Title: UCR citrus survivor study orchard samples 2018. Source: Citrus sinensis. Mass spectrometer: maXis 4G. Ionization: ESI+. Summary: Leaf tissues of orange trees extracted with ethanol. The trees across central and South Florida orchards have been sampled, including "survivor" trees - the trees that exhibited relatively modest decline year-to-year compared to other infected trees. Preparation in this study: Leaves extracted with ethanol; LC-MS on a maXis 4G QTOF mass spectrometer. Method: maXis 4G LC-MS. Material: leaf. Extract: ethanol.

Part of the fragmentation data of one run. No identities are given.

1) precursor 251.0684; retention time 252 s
++++ (>60%) at m/z 251.0698.
+++ (25-60%) at m/z 85.0288.
++ (5-25%) at m/z 158.0667 / 191.1115 / 149.1366 / 113.0400 / 221.0780 / 95.0475 / 173.0602 / 114.0670 / 191.0873 / 155.0834 / 206.0826 / 112.0756 / 219.0851 / 151.0952 / 245.0567 / 186.0644 / 159.0252 / 190.0861.

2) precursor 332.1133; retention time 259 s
++++ (>60%) at m/z 332.1143.
+++ (25-60%) at m/z 317.0912.
++ (5-25%) at m/z 302.0665 / 260.0529 / 318.0897 / 274.0685 / 299.0793 / 175.0403 / 242.0461 / 316.0526 / 259.0466.
+ (<5%) at m/z 246.0737 / 256.0601 / 276.0814 / 315.0786 / 287.0384 / 293.0461 / 300.0881 / 290.0991 / 154.0588 / 330.0990 / 273.0615 / 286.0670 / 243.0602 / 284.0583 / 291.0696 / 214.0478 / 313.0771.

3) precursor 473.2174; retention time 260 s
++++ (>60%) at m/z 229.0865 / 134.0596 / 159.0793 / 177.0917 / 185.0972 / 473.2122 / 263.1452 / 189.0944.
+++ (25-60%) at m/z 145.0674 / 175.0742 / 235.1149 / 439.2279 / 161.0590 / 165.0892 / 413.1981 / 427.2209 / 471.2029 / 183.1164 / 129.0699 / 161.0989 / 197.1017 / 105.0695 / 179.0888 / 250.1335 / 171.0802 / 200.0712 / 115.0534 / 245.1181.

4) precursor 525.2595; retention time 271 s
++++ (>60%) at m/z 476.2284.
+++ (25-60%) at m/z 265.0876 / 494.2387 / 197.0971 / 256.1320 / 281.0801 / 268.1337 / 267.0632 / 247.1250 / 489.2361 / 202.0840 / 490.2416 / 175.0735.
++ (5-25%) at m/z 235.1115 / 448.2132 / 477.2305 / 223.1095 / 445.2076 / 495.2407 / 417.1875 / 224.1061 / 339.1417 / 232.1024 / 522.1353 / 267.1028 / 236.1060 / 251.1079 / 225.1087.

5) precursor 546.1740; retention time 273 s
++++ (>60%) at m/z 302.1005.
+++ (25-60%) at m/z 267.0636.
++ (5-25%) at m/z 303.1038 / 268.0686 / 285.0738.

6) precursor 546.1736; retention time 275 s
++++ (>60%) at m/z 302.1018.
+++ (25-60%) at m/z 267.0634 / 301.1050.
++ (5-25%) at m/z 303.1040 / 199.1113 / 268.0656 / 543.3301 / 212.1090 / 285.1162 / 167.0720 / 259.0989 / 285.0735 / 544.2202 / 340.1001.
+ (<5%) at m/z 245.0761 / 207.0677 / 117.0684 / 346.1091 / 159.0797 / 181.0883 / 287.0413 / 505.1919 / 438.7425 / 530.2755 / 544.3400 / 284.1679 / 213.0828 / 500.4928.

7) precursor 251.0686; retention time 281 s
++++ (>60%) at m/z 251.0702.
++ (5-25%) at m/z 238.0339 / 194.0951 / 130.0179 / 192.0678 / 232.1454 / 249.2204 / 83.0865 / 107.0871 / 173.1342 / 239.0685 / 183.0679 / 217.1242 / 123.1181 / 235.1391 / 193.0921 / 195.1054 / 233.1441 / 234.1116 / 147.0834 / 147.1035 / 229.0408 / 224.1615 / 118.9456.
+ (<5%) at m/z 229.0887 / 204.1426 / 105.0202.

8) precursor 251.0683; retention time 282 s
++++ (>60%) at m/z 251.0682.
++ (5-25%) at m/z 119.0842 / 120.0523 / 133.0999 / 235.1382 / 240.0595 / 137.0997 / 209.0801 / 156.0831 / 206.0268 / 167.0329 / 167.0733 / 219.1007 / 183.0283 / 208.1130 / 216.0367 / 119.0241 / 148.0473 / 173.0946 / 196.0640 / 190.0884 / 108.0872 / 197.0910 / 121.0990 / 235.1041 / 109.1005.
+ (<5%) at m/z 233.1476 / 191.0349.

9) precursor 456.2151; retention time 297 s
++++ (>60%) at m/z 456.2162.
+++ (25-60%) at m/z 453.1487.
++ (5-25%) at m/z 421.1240 / 229.0889 / 222.0908 / 394.1237 / 454.1479 / 189.0567 / 317.0987 / 173.0914 / 145.0609 / 302.0981 / 254.1019 / 234.1119 / 291.1013 / 436.1587 / 224.0901 / 237.1592 / 195.0790 / 358.1745 / 374.1167 / 392.1390 / 185.1021 / 293.0868 / 128.0636 / 345.8319 / 109.0279 / 188.0717.

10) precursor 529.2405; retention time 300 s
++++ (>60%) at m/z 529.2396.
++ (5-25%) at m/z 527.2266 / 214.1235 / 284.1636 / 302.1783 / 369.2056 / 515.2324 / 161.0600 / 455.2024 / 199.1107 / 527.1772 / 243.1039 / 189.0917 / 215.1084 / 189.0559 / 242.1163 / 119.0853.
+ (<5%) at m/z 411.2196 / 261.1273 / 526.3518 / 204.1034 / 181.0910 / 187.0727 / 241.1206 / 197.0984 / 303.1785 / 196.1115 / 249.1131.

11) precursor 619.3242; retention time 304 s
++++ (>60%) at m/z 361.2357 / 281.0779.
+++ (25-60%) at m/z 259.1683 / 283.0952.
++ (5-25%) at m/z 362.2421 / 299.0905 / 81.0314 / 125.0584 / 183.0807 / 282.0845 / 260.1690 / 201.1239 / 616.1927 / 284.0950.
+ (<5%) at m/z 272.0910 / 286.1093 / 345.1378 / 85.0256 / 145.0668 / 617.2950 / 389.1715 / 135.1160 / 202.0447 / 145.1040 / 323.1263 / 119.0868 / 285.1133.

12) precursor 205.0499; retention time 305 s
++++ (>60%) at m/z 205.0510.
+++ (25-60%) at m/z 162.0308 / 190.0274.
++ (5-25%) at m/z 134.0372 / 121.0655 / 119.0508 / 191.0294.
+ (<5%) at m/z 149.0604 / 163.0338 / 106.0389 / 177.0564 / 175.0371 / 193.0551 / 156.0829 / 186.1156 / 103.0551 / 123.1188 / 189.1326 / 93.0716 / 192.0289 / 91.0555 / 131.0470 / 133.1012 / 142.0757 / 183.0809 / 79.0553 / 78.0480 / 161.0615.

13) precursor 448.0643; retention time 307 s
++++ (>60%) at m/z 194.0096.
+++ (25-60%) at m/z 281.0769 / 200.1069.
++ (5-25%) at m/z 448.0656 / 195.0142 / 136.0207 / 282.0844 / 196.0082.
+ (<5%) at m/z 134.0598 / 201.1115 / 283.0769 / 429.1600 / 182.0956 / 165.9775 / 428.1611.

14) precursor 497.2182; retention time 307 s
++++ (>60%) at m/z 495.1487 / 497.2249.
+++ (25-60%) at m/z 161.0609 / 477.1302 / 259.1697 / 171.1190 / 285.0767.
++ (5-25%) at m/z 226.1199 / 213.1238 / 495.2502 / 265.0905 / 167.0690 / 205.0471 / 419.1859 / 258.0705 / 258.1417 / 401.1636 / 494.2144 / 183.1169 / 200.1050 / 143.0891 / 184.1204 / 438.2090 / 216.1023 / 293.1181 / 95.0139 / 181.0846 / 327.1519.

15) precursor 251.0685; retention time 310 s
++++ (>60%) at m/z 251.0688.
++ (5-25%) at m/z 173.1338 / 220.0741 / 186.9432 / 227.0799 / 117.0702 / 137.0596 / 194.0999 / 243.0257 / 152.1077 / 195.0647 / 198.1111 / 121.0613 / 159.0354 / 235.1360 / 235.1568 / 146.9983 / 146.1009 / 215.1731 / 223.1099.
+ (<5%) at m/z 161.1314 / 178.0773 / 207.1681 / 234.1594 / 121.0258.

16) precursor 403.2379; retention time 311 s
++++ (>60%) at m/z 403.2387.
+++ (25-60%) at m/z 241.1318.
++ (5-25%) at m/z 185.0701 / 401.2212 / 373.0952 / 173.0681.
+ (<5%) at m/z 145.0534 / 186.0731 / 157.0723 / 335.1239 / 324.1246 / 242.1396 / 335.1796 / 187.0808 / 167.0700 / 347.1714 / 359.0699 / 401.1573 / 294.0779 / 175.1146 / 308.0942 / 329.0774 / 336.1805 / 359.1495 / 125.0625 / 196.1103 / 222.1125 / 146.0578.

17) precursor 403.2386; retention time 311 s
++++ (>60%) at m/z 373.0915 / 403.2394.
+++ (25-60%) at m/z 185.0704.
++ (5-25%) at m/z 374.0965 / 388.1153 / 327.0855 / 241.1369 / 401.2238 / 183.0290 / 330.0748 / 355.0824 / 358.0664 / 211.0257.
+ (<5%) at m/z 329.0638 / 356.0822 / 301.0712 / 173.0738 / 192.0873 / 302.0766 / 167.0707.

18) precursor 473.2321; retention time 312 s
++++ (>60%) at m/z 159.0818.
+++ (25-60%) at m/z 201.0909.
++ (5-25%) at m/z 129.0683 / 175.0743 / 171.0806 / 175.0404 / 229.0853 / 128.0622 / 145.0629 / 237.1227 / 223.1093 / 185.0945 / 173.0950 / 177.0896 / 165.0671 / 181.0640 / 273.1241 / 147.0781 / 158.0746 / 161.0979 / 135.0804 / 455.1523 / 471.1999 / 205.1046 / 199.0779 / 209.0974 / 186.0995 / 281.1288.

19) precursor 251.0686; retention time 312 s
++++ (>60%) at m/z 251.0719.
++ (5-25%) at m/z 191.1059 / 189.0938 / 197.0420 / 239.0590 / 91.0531 / 85.0639 / 175.1123 / 240.0400 / 179.0811 / 191.1649 / 158.0574 / 205.0839 / 195.9410 / 163.0750 / 177.0412 / 221.0614 / 228.1373 / 164.1025 / 175.1474 / 128.9870 / 144.0881.
+ (<5%) at m/z 121.0597 / 206.0251.

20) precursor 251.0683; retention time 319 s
++++ (>60%) at m/z 251.0685.

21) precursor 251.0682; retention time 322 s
++++ (>60%) at m/z 251.0690.
+ (<5%) at m/z 194.0983.

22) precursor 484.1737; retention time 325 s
++++ (>60%) at m/z 256.0948.
+++ (25-60%) at m/z 251.0683 / 259.0969 / 252.0714.
++ (5-25%) at m/z 229.0857 / 257.0987 / 253.0737 / 269.0786 / 370.0851.
+ (<5%) at m/z 410.1035 / 213.0544 / 270.0831 / 482.1474 / 379.0880 / 456.1024 / 121.0276 / 260.1013 / 365.1077 / 229.0464 / 230.0896.

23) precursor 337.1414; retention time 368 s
++++ (>60%) at m/z 337.1411.
+++ (25-60%) at m/z 195.0645.
++ (5-25%) at m/z 335.0888 / 310.0691 / 335.2204 / 325.0935 / 259.0967 / 185.0195.
+ (<5%) at m/z 177.0532 / 284.0530 / 296.0795 / 305.0868 / 121.0320 / 189.0870 / 243.1536 / 196.0661 / 308.0933 / 159.1178 / 120.0799 / 291.1608 / 133.1001 / 335.2541 / 121.0631 / 311.0711 / 307.1309 / 193.0852 / 234.1065 / 196.1130.

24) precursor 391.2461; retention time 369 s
++++ (>60%) at m/z 391.2449 / 389.1219.
+++ (25-60%) at m/z 359.0786.
++ (5-25%) at m/z 341.0690 / 331.0816 / 259.0938 / 360.0818 / 316.0595 / 349.1424 / 389.2367 / 197.0069 / 374.0980 / 313.0716.
+ (<5%) at m/z 373.0947 / 371.2190 / 243.0694 / 327.0857 / 273.2585 / 260.0662 / 281.0750 / 350.1734 / 379.1276 / 362.2058 / 358.0685 / 356.0851 / 287.1970 / 255.0167 / 347.2252.

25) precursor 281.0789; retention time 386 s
++++ (>60%) at m/z 281.0801.
+++ (25-60%) at m/z 134.0605.
++ (5-25%) at m/z 234.1279.
+ (<5%) at m/z 116.0532 / 176.0749 / 135.0781 / 106.0635 / 266.0548 / 264.1392 / 217.0951 / 196.0880 / 243.0973 / 128.0294 / 136.0888 / 195.0788 / 118.0792 / 235.1336 / 121.0300 / 197.0137 / 225.1162 / 135.0425 / 217.0181 / 223.0936 / 240.0147 / 179.1048 / 266.0913 / 201.0042 / 223.1356.

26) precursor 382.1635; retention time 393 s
++++ (>60%) at m/z 382.1640.
+++ (25-60%) at m/z 352.1023.
++ (5-25%) at m/z 324.1257.
+ (<5%) at m/z 313.1422 / 364.1476 / 181.0928 / 135.1196 / 242.1212 / 137.0532 / 177.0354 / 365.1626 / 196.1145 / 380.0860 / 332.0330 / 124.0447 / 294.0805 / 299.1975 / 370.1311 / 191.0762 / 213.1611 / 250.0502 / 242.0480 / 230.1159 / 93.0703 / 352.0416 / 153.0722 / 213.0691 / 233.1171.

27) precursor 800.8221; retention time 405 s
++++ (>60%) at m/z 488.1858.
+++ (25-60%) at m/z 488.6850 / 341.1212 / 332.1158 / 782.2938 / 493.1617 / 489.1886 / 313.1450.
++ (5-25%) at m/z 644.2529 / 338.1024 / 783.2999 / 644.7525 / 310.1078 / 350.1253 / 265.0835 / 491.2002 / 494.1644 / 568.1985 / 784.2971 / 764.2852 / 342.1263 / 645.2549 / 489.6897 / 324.1223.
+ (<5%) at m/z 765.2802 / 492.2371 / 333.1220 / 351.0916.

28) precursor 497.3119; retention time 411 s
++++ (>60%) at m/z 494.1689 / 497.3152.
+++ (25-60%) at m/z 200.1074 / 189.0544 / 495.1752 / 266.1544 / 258.1165 / 470.1609.
++ (5-25%) at m/z 198.1333 / 259.0933 / 267.0959 / 414.1315 / 268.1730 / 257.1201 / 335.2633 / 284.1646 / 236.1479 / 453.1654 / 471.1714 / 438.1284 / 266.0900 / 97.0272 / 269.2084 / 272.1324 / 109.0992 / 226.1211 / 229.0844 / 213.0524.

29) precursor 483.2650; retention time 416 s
++++ (>60%) at m/z 200.1072.
++ (5-25%) at m/z 201.1108 / 158.0597 / 196.1116 / 259.0968 / 181.0888 / 483.2651.
+ (<5%) at m/z 182.0957 / 266.1548 / 395.2114 / 273.1034.

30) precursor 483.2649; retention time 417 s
++++ (>60%) at m/z 200.1073.
++ (5-25%) at m/z 259.0982 / 201.1116 / 158.0592 / 308.1297 / 196.1127 / 182.0954 / 181.0880 / 467.3600 / 428.1115.
+ (<5%) at m/z 483.2628 / 130.0641 / 396.0886 / 395.2104 / 273.1047 / 189.0544 / 266.1558.

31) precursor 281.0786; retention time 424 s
++++ (>60%) at m/z 281.0775.
++ (5-25%) at m/z 234.1280 / 194.0961 / 269.0662 / 224.1052 / 249.1179 / 163.1467 / 236.1417 / 85.0645 / 256.1709 / 229.0825 / 235.1394 / 168.1081 / 129.0540 / 185.0629 / 188.1227 / 206.0984.
+ (<5%) at m/z 91.0502 / 223.1015 / 119.0874 / 173.0901 / 228.9924 / 257.0275 / 130.0669 / 177.1225 / 182.0971 / 257.1068 / 141.0592.

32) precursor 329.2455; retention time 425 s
++++ (>60%) at m/z 329.2458.
+++ (25-60%) at m/z 327.1594.
++ (5-25%) at m/z 239.0714 / 271.0956 / 297.1114 / 285.1121.
+ (<5%) at m/z 327.2523 / 287.1626 / 259.0982 / 183.0817 / 241.0504 / 255.0641 / 225.0922 / 245.1857 / 253.0874 / 135.1216 / 245.0818 / 286.1202 / 211.0764 / 203.0312 / 229.0518 / 240.0768 / 227.0695 / 273.0759 / 175.0402 / 217.0850 / 327.1152 / 155.0860.

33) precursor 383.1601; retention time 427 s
++++ (>60%) at m/z 134.0605 / 218.1188.
+++ (25-60%) at m/z 383.1602.
++ (5-25%) at m/z 152.0697 / 187.0749 / 313.1440 / 219.1199 / 135.0658 / 232.0948 / 161.0944 / 116.0498 / 264.1391.
+ (<5%) at m/z 159.0827 / 131.0485 / 271.0934 / 314.1450 / 145.0643 / 166.0515 / 133.0658 / 257.0795 / 381.2016.

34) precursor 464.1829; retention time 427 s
++++ (>60%) at m/z 265.0844 / 464.1855.
++ (5-25%) at m/z 222.0913 / 266.0895 / 200.1059.
+ (<5%) at m/z 223.0932 / 314.1038.

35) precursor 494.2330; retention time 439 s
++++ (>60%) at m/z 494.2343.
+++ (25-60%) at m/z 213.0539 / 476.2220 / 422.1754 / 266.1546.
++ (5-25%) at m/z 477.2253 / 184.0739 / 224.1417 / 268.1684 / 236.1498 / 208.1102 / 260.1428 / 460.1936 / 420.1562 / 234.1257 / 248.1443 / 104.1083 / 478.2389 / 354.1130 / 245.1201 / 436.1843 / 304.2081 / 246.1264 / 238.1601 / 406.1434 / 423.1770 / 250.1613 / 196.1134.

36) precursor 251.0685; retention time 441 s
++++ (>60%) at m/z 251.0724 / 145.0156.
+++ (25-60%) at m/z 204.0564 / 127.0050 / 186.0453 / 168.0333 / 181.0388 / 196.1135 / 236.1447 / 93.0725 / 181.0879 / 163.0287.
++ (5-25%) at m/z 183.1034 / 182.1018 / 207.1046 / 195.0586 / 195.1039 / 208.1075 / 206.0643 / 159.0406 / 220.1192 / 164.0287 / 198.1139 / 145.1011 / 184.1152 / 141.0681 / 147.0193 / 188.7907.

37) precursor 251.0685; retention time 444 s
++++ (>60%) at m/z 220.1110 / 234.1269 / 195.0676 / 136.9309.
+++ (25-60%) at m/z 145.0185 / 200.9862 / 192.9540 / 168.0806 / 180.0813 / 181.0899 / 182.9738 / 127.0067 / 196.0701 / 219.1019 / 235.1375 / 149.0622 / 236.0918 / 243.2149.
++ (5-25%) at m/z 207.0915 / 146.0766 / 238.9965 / 96.0875 / 83.0875 / 145.1031 / 205.0819 / 210.9684 / 232.1110 / 161.0612.

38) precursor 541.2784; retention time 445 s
++++ (>60%) at m/z 281.0792 / 341.1741 / 541.2768 / 439.2111 / 161.0599.
+++ (25-60%) at m/z 313.1427 / 171.0816 / 393.2097 / 457.2227 / 189.0549 / 539.3218 / 395.2237.
++ (5-25%) at m/z 95.0482 / 440.2075 / 421.2072 / 263.1440 / 175.0753 / 411.2160 / 185.0949 / 255.1040 / 403.1897 / 375.1950 / 133.0654 / 539.1718 / 266.1660 / 343.1901 / 377.2104 / 145.0660.

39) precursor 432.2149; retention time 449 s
++++ (>60%) at m/z 432.2159 / 226.1206.
++ (5-25%) at m/z 227.1232 / 244.1296.
+ (<5%) at m/z 166.0514 / 85.0660 / 229.0865 / 338.1054 / 264.1385.

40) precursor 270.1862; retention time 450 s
++++ (>60%) at m/z 214.1236.
+++ (25-60%) at m/z 158.0600 / 270.1869.
++ (5-25%) at m/z 215.1256 / 146.0611 / 200.1093 / 201.1137 / 186.0914 / 268.1664 / 257.0734.
+ (<5%) at m/z 202.1207 / 136.9316 / 183.1026 / 134.0617 / 197.0857 / 236.1411 / 130.0642 / 181.0907 / 144.0441 / 118.0690 / 235.1381.

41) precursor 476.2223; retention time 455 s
++++ (>60%) at m/z 476.2214.
+++ (25-60%) at m/z 251.0679.
++ (5-25%) at m/z 342.1122 / 420.1609 / 229.0845 / 410.0970 / 250.1568 / 317.1215 / 421.1647 / 406.1352 / 408.1664 / 269.0790.
+ (<5%) at m/z 181.0881 / 293.1185 / 189.0543 / 473.1958 / 364.0919 / 395.1508 / 121.0274 / 175.0422 / 340.0913 / 434.1776 / 392.1280 / 376.0962 / 335.2581 / 352.1006 / 187.0403 / 365.1037.

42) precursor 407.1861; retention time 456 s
++++ (>60%) at m/z 351.1252 / 407.1894.
+++ (25-60%) at m/z 333.1130 / 153.0183 / 337.1049 / 179.0347 / 352.1281.
++ (5-25%) at m/z 405.2541 / 334.1172 / 173.0981 / 163.1523 / 229.1608 / 161.1332 / 405.1669 / 244.1150 / 199.1156 / 231.0984 / 353.1306 / 336.1035 / 180.0397 / 197.0946 / 182.0726 / 245.0789 / 225.0887 / 139.0404 / 175.0358 / 183.0804 / 239.1058.

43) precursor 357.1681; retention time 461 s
++++ (>60%) at m/z 357.1672.
+ (<5%) at m/z 355.1451 / 313.1437 / 255.1430 / 264.1595 / 273.1648 / 116.0774 / 282.1631 / 188.1071 / 133.0996 / 207.0709 / 109.0998 / 355.1827 / 176.0683 / 306.1800 / 324.1979 / 307.0889 / 195.1532 / 256.0486 / 134.0720 / 323.6897 / 244.1092 / 315.1922 / 111.1146 / 314.0980 / 120.0846 / 188.1477 / 193.1619.

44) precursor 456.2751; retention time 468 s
++++ (>60%) at m/z 456.2764 / 115.0754.
++ (5-25%) at m/z 229.0857 / 294.1320 / 386.1343 / 454.2617 / 121.0299.
+ (<5%) at m/z 235.0972 / 116.0781 / 454.2106 / 180.0653 / 230.0914 / 119.0865.

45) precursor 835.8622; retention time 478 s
++++ (>60%) at m/z 485.2655.
+++ (25-60%) at m/z 266.1542 / 509.2076 / 148.9972 / 486.2690.
++ (5-25%) at m/z 509.7113 / 337.2753 / 355.1391 / 509.1584 / 346.1344 / 327.1565 / 510.2179 / 507.1771 / 267.1591 / 313.1426 / 579.2039.
+ (<5%) at m/z 485.1855 / 208.1117 / 510.7243 / 511.1738 / 259.0944 / 264.1403 / 389.2002 / 672.2863 / 257.0798 / 238.1627 / 331.1080.

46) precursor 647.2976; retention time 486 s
++++ (>60%) at m/z 349.1416.
+++ (25-60%) at m/z 321.1461.
++ (5-25%) at m/z 350.1440 / 322.1494.
+ (<5%) at m/z 327.1604.

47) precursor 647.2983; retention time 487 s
++++ (>60%) at m/z 349.1414.
+++ (25-60%) at m/z 321.1464.
++ (5-25%) at m/z 350.1442 / 327.1637 / 322.1479 / 323.1517.
+ (<5%) at m/z 319.2177 / 308.1258 / 351.1521.

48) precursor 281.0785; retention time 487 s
++++ (>60%) at m/z 281.0807.
++ (5-25%) at m/z 241.1568 / 109.0996 / 279.1547 / 230.1020 / 265.2122 / 238.1218.
+ (<5%) at m/z 181.0874 / 254.1782 / 95.0843 / 115.0561 / 151.1478 / 248.1094 / 141.0203 / 144.0830 / 186.0780 / 164.0836 / 211.0952 / 235.2439 / 279.2477 / 83.0485 / 196.1132 / 197.9797 / 201.1697 / 149.0210 / 260.9624 / 219.1686 / 226.0950.

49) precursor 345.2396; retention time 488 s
++++ (>60%) at m/z 345.2427.
+++ (25-60%) at m/z 243.1740 / 343.2274.
++ (5-25%) at m/z 125.0558 / 81.0313 / 215.0736 / 126.0652.
+ (<5%) at m/z 242.1239 / 187.0790 / 99.0409 / 260.0897 / 288.6893 / 81.0733 / 275.0891 / 177.1277 / 93.0683 / 181.1247 / 273.0712 / 104.9998 / 135.1174 / 245.0273 / 127.0629 / 280.0507 / 343.3341 / 229.0497 / 255.0718 / 317.1178 / 343.1057.

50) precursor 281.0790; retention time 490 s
++++ (>60%) at m/z 281.0808.
++ (5-25%) at m/z 229.0497.
+ (<5%) at m/z 239.1081 / 241.1582 / 259.0893 / 279.2341 / 273.8937 / 184.0756 / 243.0663 / 261.1126 / 166.1970 / 230.0966 / 264.1391 / 265.0533 / 205.0490 / 212.0488 / 236.1382 / 211.9933 / 279.1916 / 115.0781 / 220.1379 / 161.1332 / 214.0637 / 147.0441 / 197.0983 / 121.0289 / 207.0949 / 261.2216.

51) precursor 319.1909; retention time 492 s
++++ (>60%) at m/z 195.0664.
++ (5-25%) at m/z 177.0547 / 196.0688 / 281.0783 / 319.1905.
+ (<5%) at m/z 101.0601.
